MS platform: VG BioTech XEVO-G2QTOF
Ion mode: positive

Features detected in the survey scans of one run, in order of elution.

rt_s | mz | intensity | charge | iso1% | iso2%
259 | 436.033 | 5.0e2 | - | - | -
259 | 737.081 | 2.7e2 | - | - | -
259 | 331.119 | 4.9e2 | - | - | -
259 | 372.125 | 3.5e2 | - | - | -
259 | 207.136 | 3.3e2 | - | - | -
259 | 464.219 | 2.8e2 | - | - | -
259 | 719.121 | 5.1e2 | - | - | -
259 | 229.975 | 5.9e2 | - | - | -
259 | 735.104 | 3.8e2 | - | - | -
259 | 380.048 | 6.5e2 | - | - | -
259 | 342.083 | 3.7e2 | - | - | -
259 | 209.069 | 6.2e2 | 1 | 12 | -
259 | 734.074 | 5.6e2 | - | - | -
259 | 518.148 | 2.8e2 | - | - | -
259 | 363.065 | 5.9e2 | - | - | -
259 | 649.133 | 4.0e2 | - | - | -
259 | 381.040 | 3.5e2 | - | - | -
260 | 698.188 | 3.7e2 | - | - | -
260 | 342.091 | 3.5e2 | - | - | -
260 | 679.160 | 3.2e2 | - | - | -
260 | 209.046 | 2.8e2 | - | - | -
260 | 698.203 | 3.1e2 | - | - | -
260 | 469.132 | 3.0e2 | - | - | -
260 | 347.088 | 3.0e2 | - | - | -
260 | 163.038 | 2.8e2 | - | - | -
260 | 383.108 | 5.4e2 | - | - | -
260 | 391.071 | 3.0e2 | - | - | -
260 | 680.156 | 2.7e2 | - | - | -
260 | 648.142 | 5.5e2 | - | - | -
260 | 679.141 | 5.5e2 | - | - | -
260 | 649.137 | 4.1e2 | - | - | -
260 | 383.113 | 5.5e2 | - | - | -
260 | 518.137 | 3.2e2 | - | - | -
261 | 359.113 | 3.7e2 | - | - | -
261 | 372.129 | 3.5e2 | - | - | -
261 | 347.096 | 3.1e2 | - | - | -
261 | 469.119 | 5.3e2 | 1 | 24 | -
261 | 485.116 | 3.1e2 | - | - | -
261 | 436.018 | 3.9e2 | - | - | -
261 | 469.131 | 5.7e2 | - | - | -
261 | 335.156 | 3.6e2 | - | - | -
262 | 182.984 | 3.5e2 | - | - | -
262 | 513.099 | 2.9e2 | - | - | -
262 | 141.957 | 2.9e2 | - | - | -
262 | 649.128 | 3.7e2 | - | - | -
262 | 229.976 | 3.4e2 | - | - | -
262 | 325.051 | 4.0e2 | - | - | -
263 | 325.057 | 6.4e2 | - | - | -
263 | 339.068 | 5.2e2 | - | - | -
263 | 383.114 | 4.7e2 | - | - | -
264 | 141.959 | 3.9e2 | - | - | -
265 | 112.017 | 3.8e2 | - | - | -
266 | 199.989 | 3.4e2 | - | - | -
266 | 340.073 | 3.8e2 | - | - | -
266 | 154.990 | 3.1e2 | - | - | -
266 | 128.952 | 3.2e2 | - | - | -
266 | 182.987 | 3.0e2 | - | - | -
267 | 110.522 | 2.6e2 | - | - | -
267 | 559.199 | 3.2e2 | - | - | -
267 | 317.049 | 3.5e2 | - | - | -
267 | 279.093 | 2.9e2 | - | - | -
267 | 469.181 | 3.4e2 | - | - | -
268 | 541.193 | 3.9e2 | - | - | -
268 | 209.155 | 5.5e2 | - | - | -
268 | 559.206 | 5.5e2 | 1 | 57 | -
268 | 112.017 | 3.8e2 | - | - | -
268 | 317.050 | 3.6e2 | - | - | -
268 | 612.121 | 2.8e2 | - | - | -
268 | 128.952 | 2.9e2 | - | - | -
268 | 612.110 | 2.6e2 | - | - | -
269 | 133.101 | 5.0e2 | - | - | -
269 | 111.024 | 3.5e2 | - | - | -
269 | 182.988 | 3.3e2 | - | - | -
269 | 541.199 | 3.2e2 | - | - | -
269 | 217.113 | 3.1e2 | - | - | -
269 | 340.076 | 3.7e2 | - | - | -
269 | 279.095 | 2.8e2 | - | - | -
269 | 648.141 | 2.7e2 | - | - | -
270 | 158.006 | 3.7e2 | - | - | -
270 | 112.018 | 4.5e2 | - | - | -
270 | 335.058 | 2.9e2 | - | - | -
271 | 648.126 | 3.3e2 | - | - | -
271 | 158.004 | 4.5e2 | - | - | -
271 | 517.132 | 2.8e2 | 1 | 41 | -
271 | 199.987 | 2.7e2 | - | - | -
271 | 747.324 | 3.5e2 | - | - | -
272 | 209.154 | 5.4e2 | - | - | -
272 | 179.107 | 2.8e2 | - | - | -
272 | 154.989 | 2.8e2 | - | - | -
272 | 184.984 | 2.7e2 | - | - | -
272 | 472.162 | 2.9e2 | - | - | -
272 | 199.991 | 2.7e2 | - | - | -
273 | 648.130 | 3.4e2 | - | - | -
273 | 176.112 | 4.5e2 | - | - | -
273 | 182.985 | 3.8e2 | - | - | -
274 | 154.990 | 3.3e2 | - | - | -
274 | 393.206 | 3.5e2 | - | - | -
274 | 169.978 | 2.7e2 | - | - | -
274 | 165.128 | 2.8e2 | - | - | -
274 | 207.139 | 5.1e2 | - | - | -
274 | 113.963 | 2.6e2 | - | - | -
274 | 171.992 | 3.4e2 | - | - | -
275 | 158.002 | 3.5e2 | - | - | -
275 | 112.018 | 4.8e2 | - | - | -
275 | 823.334 | 2.6e2 | - | - | -
276 | 823.352 | 2.7e2 | 1 | 30 | -
276 | 182.984 | 3.7e2 | - | - | -
276 | 647.113 | 4.2e2 | - | - | -
276 | 199.988 | 3.1e2 | - | - | -
276 | 113.963 | 3.1e2 | - | - | -
277 | 158.006 | 3.2e2 | - | - | -
277 | 171.994 | 2.8e2 | - | - | -
277 | 182.989 | 2.6e2 | - | - | -
277 | 112.016 | 3.5e2 | - | - | -
277 | 127.038 | 3.0e2 | - | - | -
278 | 647.122 | 5.1e2 | 1 | 55 | -
278 | 335.055 | 3.5e2 | - | - | -
278 | 335.060 | 5.3e2 | - | - | -
278 | 154.989 | 3.0e2 | - | - | -
278 | 158.006 | 2.8e2 | - | - | -
278 | 425.122 | 2.8e2 | - | - | -
278 | 388.166 | 2.8e2 | - | - | -
278 | 112.019 | 3.9e2 | - | - | -
278 | 578.242 | 2.7e2 | - | - | -
278 | 133.102 | 5.9e2 | - | - | -
278 | 128.951 | 4.2e2 | - | - | -
279 | 159.967 | 2.7e2 | - | - | -
279 | 335.063 | 2.8e2 | - | - | -
279 | 111.023 | 6.1e2 | - | - | -
279 | 154.990 | 3.4e2 | - | - | -
279 | 647.137 | 4.2e2 | - | - | -
279 | 647.124 | 5.4e2 | - | - | -
279 | 502.175 | 3.6e2 | - | - | -
279 | 169.976 | 3.4e2 | - | - | -
280 | 466.096 | 3.8e2 | - | - | -
280 | 502.164 | 2.7e2 | - | - | -
280 | 577.174 | 2.9e2 | - | - | -
280 | 610.214 | 2.6e2 | - | - | -
280 | 631.144 | 4.6e2 | - | - | -
280 | 384.152 | 2.9e2 | - | - | -
281 | 577.183 | 4.6e2 | - | - | -
281 | 638.239 | 3.0e2 | - | - | -
281 | 1202.399 | 5.7e2 | 1 | 39 | -
281 | 631.138 | 3.1e2 | 1 | 33 | -
281 | 592.178 | 4.9e2 | - | - | -
281 | 207.138 | 4.3e2 | - | - | -
281 | 593.191 | 3.3e2 | - | - | -
281 | 127.039 | 2.8e2 | - | - | -
281 | 112.016 | 3.9e2 | - | - | -
281 | 593.177 | 2.9e2 | - | - | -
281 | 577.192 | 3.9e2 | - | - | -
282 | 466.095 | 5.2e2 | - | - | -
282 | 541.203 | 3.2e2 | - | - | -
282 | 207.140 | 5.0e2 | - | - | -
282 | 192.065 | 3.3e2 | - | - | -
282 | 541.183 | 2.8e2 | - | - | -
282 | 113.962 | 3.1e2 | - | - | -
283 | 128.950 | 3.5e2 | - | - | -
283 | 182.982 | 2.9e2 | - | - | -
283 | 199.988 | 3.6e2 | - | - | -
284 | 647.125 | 4.2e2 | - | - | -
284 | 113.963 | 2.9e2 | - | - | -
284 | 171.992 | 3.1e2 | - | - | -
284 | 158.003 | 5.7e2 | - | - | -
284 | 112.018 | 6.0e2 | - | - | -
284 | 647.118 | 3.2e2 | - | - | -
285 | 236.168 | 4.1e2 | - | - | -
285 | 169.976 | 3.6e2 | - | - | -
285 | 158.000 | 3.6e2 | - | - | -
285 | 112.020 | 3.6e2 | - | - | -
286 | 576.184 | 3.0e2 | - | - | -
286 | 207.064 | 6.4e2 | - | - | -
286 | 610.207 | 3.1e2 | - | - | -
286 | 647.129 | 3.8e2 | - | - | -
286 | 154.990 | 2.9e2 | - | - | -
287 | 171.149 | 3.2e2 | - | - | -
287 | 207.066 | 5.1e2 | - | - | -
287 | 610.216 | 2.7e2 | 1 | 50 | -
287 | 647.119 | 4.1e2 | - | - | -
287 | 141.960 | 3.2e2 | - | - | -
288 | 128.950 | 4.7e2 | - | - | -
288 | 184.985 | 2.8e2 | - | - | -
288 | 159.967 | 4.0e2 | - | - | -
288 | 171.992 | 3.7e2 | - | - | -
289 | 158.003 | 3.6e2 | - | - | -
290 | 141.958 | 3.8e2 | - | - | -
290 | 111.521 | 2.9e2 | - | - | -
290 | 647.122 | 3.2e2 | - | - | -
290 | 207.061 | 2.7e2 | - | - | -
291 | 154.989 | 3.0e2 | - | - | -
291 | 279.095 | 2.9e2 | - | - | -
292 | 236.168 | 2.8e2 | - | - | -
292 | 141.959 | 4.1e2 | - | - | -
292 | 156.966 | 3.1e2 | - | - | -
292 | 199.986 | 2.7e2 | - | - | -
292 | 159.964 | 3.0e2 | - | - | -
292 | 158.003 | 4.1e2 | - | - | -
292 | 128.952 | 3.5e2 | - | - | -
292 | 130.008 | 2.6e2 | - | - | -
292 | 647.126 | 3.0e2 | 1 | 28 | -
293 | 169.977 | 2.8e2 | - | - | -
293 | 199.993 | 2.9e2 | - | - | -
293 | 209.156 | 3.6e2 | - | - | -
294 | 141.957 | 4.0e2 | - | - | -
294 | 159.966 | 3.2e2 | - | - | -
294 | 154.990 | 3.2e2 | - | - | -
294 | 113.962 | 2.7e2 | - | - | -
295 | 575.176 | 5.7e2 | - | - | -
295 | 110.521 | 3.2e2 | - | - | -
295 | 575.169 | 4.0e2 | - | - | -
295 | 171.992 | 3.2e2 | - | - | -
295 | 113.962 | 2.9e2 | - | - | -
296 | 793.321 | 5.8e2 | - | - | -
296 | 236.166 | 5.1e2 | - | - | -
296 | 199.985 | 3.2e2 | - | - | -
296 | 593.184 | 2.7e2 | - | - | -
296 | 199.989 | 3.5e2 | - | - | -
296 | 169.977 | 3.1e2 | - | - | -
296 | 631.144 | 4.8e2 | 1 | 41 | -
296 | 647.128 | 3.2e2 | 1 | 33 | -
296 | 809.323 | 5.3e2 | 1 | 45 | -
296 | 647.102 | 2.6e2 | - | - | -
296 | 317.049 | 2.8e2 | - | - | -
296 | 794.330 | 4.1e2 | 1 | 39 | -
296 | 747.323 | 3.9e2 | - | - | -
296 | 352.113 | 2.6e2 | - | - | -
296 | 141.962 | 3.1e2 | - | - | -
297 | 182.986 | 5.0e2 | - | - | -
297 | 141.958 | 4.2e2 | - | - | -
297 | 128.950 | 3.7e2 | - | - | -
297 | 159.963 | 2.8e2 | - | - | -
297 | 191.144 | 5.4e2 | - | - | -
297 | 154.990 | 3.6e2 | - | - | -
297 | 335.059 | 3.2e2 | - | - | -
298 | 209.152 | 5.6e2 | - | - | -
298 | 457.207 | 4.2e2 | 1 | 44 | -
298 | 128.950 | 3.8e2 | - | - | -
298 | 158.008 | 3.6e2 | - | - | -
298 | 647.118 | 3.6e2 | - | - | -
298 | 137.988 | 2.8e2 | - | - | -
298 | 209.155 | 5.8e2 | - | - | -
298 | 335.065 | 3.3e2 | - | - | -
298 | 169.978 | 3.2e2 | - | - | -
298 | 207.136 | 3.0e2 | - | - | -
298 | 236.171 | 3.0e2 | - | - | -
299 | 225.148 | 2.9e2 | - | - | -
299 | 158.002 | 3.4e2 | - | - | -
299 | 457.200 | 2.8e2 | - | - | -
299 | 171.147 | 2.9e2 | - | - | -
299 | 141.956 | 3.1e2 | - | - | -
299 | 236.166 | 3.4e2 | - | - | -
299 | 209.152 | 4.1e2 | - | - | -
300 | 113.965 | 3.0e2 | - | - | -
300 | 199.990 | 4.3e2 | - | - | -
300 | 369.113 | 4.4e2 | - | - | -
300 | 647.117 | 3.2e2 | - | - | -
301 | 171.992 | 3.7e2 | - | - | -
302 | 439.193 | 5.0e2 | - | - | -
302 | 169.978 | 2.6e2 | - | - | -
302 | 171.994 | 3.3e2 | - | - | -
302 | 141.961 | 2.7e2 | - | - | -
302 | 207.157 | 4.9e2 | - | - | -
302 | 128.949 | 3.0e2 | - | - | -
302 | 421.187 | 4.8e2 | - | - | -
302 | 128.952 | 3.9e2 | - | - | -
302 | 151.097 | 2.6e2 | - | - | -
302 | 369.121 | 3.6e2 | - | - | -
302 | 186.222 | 3.1e2 | - | - | -
302 | 209.151 | 2.9e2 | - | - | -
303 | 457.202 | 4.8e2 | - | - | -
303 | 159.967 | 3.2e2 | - | - | -
303 | 495.157 | 2.9e2 | - | - | -
303 | 207.160 | 6.0e2 | - | - | -
303 | 133.101 | 4.7e2 | - | - | -
303 | 199.989 | 3.3e2 | - | - | -
303 | 457.210 | 6.0e2 | - | - | -
303 | 154.991 | 3.2e2 | - | - | -
304 | 439.190 | 4.1e2 | - | - | -
304 | 158.003 | 3.9e2 | - | - | -
304 | 182.989 | 2.7e2 | - | - | -
304 | 128.952 | 4.1e2 | - | - | -
305 | 158.002 | 3.9e2 | - | - | -
305 | 156.965 | 3.3e2 | - | - | -
305 | 169.975 | 2.8e2 | - | - | -
305 | 473.203 | 3.0e2 | - | - | -
306 | 207.138 | 3.1e2 | - | - | -
306 | 112.017 | 5.4e2 | - | - | -
306 | 225.149 | 4.9e2 | - | - | -
306 | 207.068 | 4.0e2 | - | - | -
306 | 113.963 | 3.2e2 | - | - | -
306 | 169.978 | 3.2e2 | - | - | -
307 | 635.266 | 5.0e2 | 1 | 44 | -
307 | 128.950 | 4.6e2 | - | - | -
307 | 154.990 | 4.0e2 | - | - | -
307 | 158.005 | 3.7e2 | - | - | -
307 | 512.196 | 3.1e2 | - | - | -
308 | 192.053 | 4.8e2 | - | - | -
309 | 369.121 | 4.3e2 | - | - | -
309 | 199.989 | 3.9e2 | - | - | -
309 | 182.982 | 3.0e2 | - | - | -
309 | 325.103 | 4.7e2 | - | - | -
309 | 171.149 | 4.7e2 | - | - | -
310 | 207.065 | 3.0e2 | - | - | -
310 | 158.003 | 3.5e2 | - | - | -
310 | 355.116 | 3.1e2 | - | - | -
310 | 110.523 | 3.1e2 | - | - | -
310 | 171.993 | 3.1e2 | - | - | -
310 | 169.980 | 2.8e2 | - | - | -
310 | 171.154 | 4.4e2 | - | - | -
311 | 141.961 | 3.9e2 | - | - | -
311 | 207.065 | 3.7e2 | - | - | -
311 | 158.002 | 4.0e2 | - | - | -
312 | 159.967 | 2.8e2 | - | - | -
312 | 205.124 | 2.7e2 | - | - | -
313 | 191.144 | 4.9e2 | - | - | -
313 | 207.069 | 3.8e2 | - | - | -
313 | 112.018 | 5.8e2 | - | - | -
313 | 154.992 | 2.8e2 | - | - | -
314 | 169.978 | 3.4e2 | - | - | -
314 | 199.989 | 3.7e2 | - | - | -
314 | 182.985 | 5.8e2 | - | - | -
315 | 113.963 | 3.8e2 | - | - | -
315 | 158.002 | 3.3e2 | - | - | -
315 | 199.992 | 3.2e2 | - | - | -
315 | 171.994 | 2.9e2 | - | - | -
315 | 159.964 | 3.1e2 | - | - | -
316 | 184.985 | 3.0e2 | - | - | -
316 | 199.988 | 3.5e2 | - | - | -
316 | 336.108 | 6.1e2 | 1 | 29 | -
316 | 323.262 | 3.6e2 | - | - | -
316 | 128.951 | 3.4e2 | - | - | -
316 | 543.202 | 3.4e2 | 1 | 31 | -
316 | 154.990 | 3.3e2 | - | - | -
316 | 111.519 | 2.8e2 | - | - | -
316 | 279.092 | 2.8e2 | - | - | -
317 | 159.960 | 2.7e2 | - | - | -
317 | 158.005 | 4.2e2 | - | - | -
317 | 171.994 | 3.1e2 | - | - | -
317 | 535.178 | 2.9e2 | - | - | -
317 | 543.212 | 3.3e2 | - | - | -
318 | 398.173 | 4.6e2 | - | - | -
318 | 158.002 | 2.9e2 | - | - | -
318 | 517.167 | 4.2e2 | - | - | -
318 | 451.078 | 4.0e2 | - | - | -
318 | 369.115 | 3.2e2 | - | - | -
318 | 369.122 | 5.7e2 | - | - | -
318 | 535.190 | 3.7e2 | - | - | -
318 | 237.115 | 3.3e2 | - | - | -
318 | 138.128 | 3.9e2 | - | - | -
319 | 252.108 | 4.5e2 | - | - | -
319 | 238.110 | 3.0e2 | - | - | -
319 | 279.092 | 2.7e2 | - | - | -
319 | 158.003 | 3.7e2 | - | - | -
319 | 128.950 | 3.6e2 | - | - | -
319 | 113.964 | 2.8e2 | - | - | -
319 | 237.118 | 2.8e2 | - | - | -
319 | 182.985 | 4.1e2 | - | - | -
319 | 199.987 | 2.9e2 | - | - | -
320 | 575.167 | 3.1e2 | - | - | -
320 | 169.974 | 2.7e2 | - | - | -
321 | 156.969 | 2.8e2 | - | - | -
321 | 171.995 | 3.5e2 | - | - | -
321 | 199.989 | 3.5e2 | - | - | -
321 | 154.991 | 3.2e2 | - | - | -
321 | 128.951 | 3.6e2 | - | - | -
322 | 543.204 | 3.7e2 | - | - | -
322 | 169.977 | 2.7e2 | - | - | -
322 | 130.011 | 3.1e2 | - | - | -
322 | 171.149 | 2.7e2 | - | - | -
323 | 128.954 | 3.0e2 | - | - | -
323 | 154.990 | 3.4e2 | - | - | -
323 | 171.994 | 3.3e2 | - | - | -
323 | 184.987 | 2.7e2 | - | - | -
323 | 130.008 | 3.7e2 | - | - | -
323 | 171.990 | 2.8e2 | - | - | -
323 | 169.978 | 3.1e2 | - | - | -
324 | 279.095 | 2.7e2 | - | - | -
324 | 158.003 | 4.4e2 | - | - | -
324 | 199.987 | 4.2e2 | - | - | -
324 | 207.064 | 3.1e2 | - | - | -
324 | 156.967 | 2.8e2 | - | - | -
324 | 543.209 | 4.3e2 | - | - | -
324 | 503.323 | 3.0e2 | - | - | -
324 | 199.992 | 3.1e2 | - | - | -
325 | 130.009 | 3.2e2 | - | - | -
326 | 575.176 | 3.1e2 | - | - | -
326 | 335.064 | 3.7e2 | - | - | -
327 | 112.018 | 6.0e2 | - | - | -
327 | 209.155 | 2.8e2 | - | - | -
327 | 179.107 | 5.1e2 | - | - | -
327 | 113.964 | 3.5e2 | - | - | -
327 | 394.035 | 2.8e2 | - | - | -
327 | 189.091 | 2.9e2 | - | - | -
327 | 163.114 | 3.8e2 | - | - | -
327 | 158.001 | 3.5e2 | - | - | -
328 | 207.103 | 2.7e2 | - | - | -
328 | 159.964 | 2.6e2 | - | - | -
328 | 182.988 | 4.0e2 | - | - | -
328 | 581.174 | 4.2e2 | - | - | -
328 | 189.093 | 3.2e2 | - | - | -
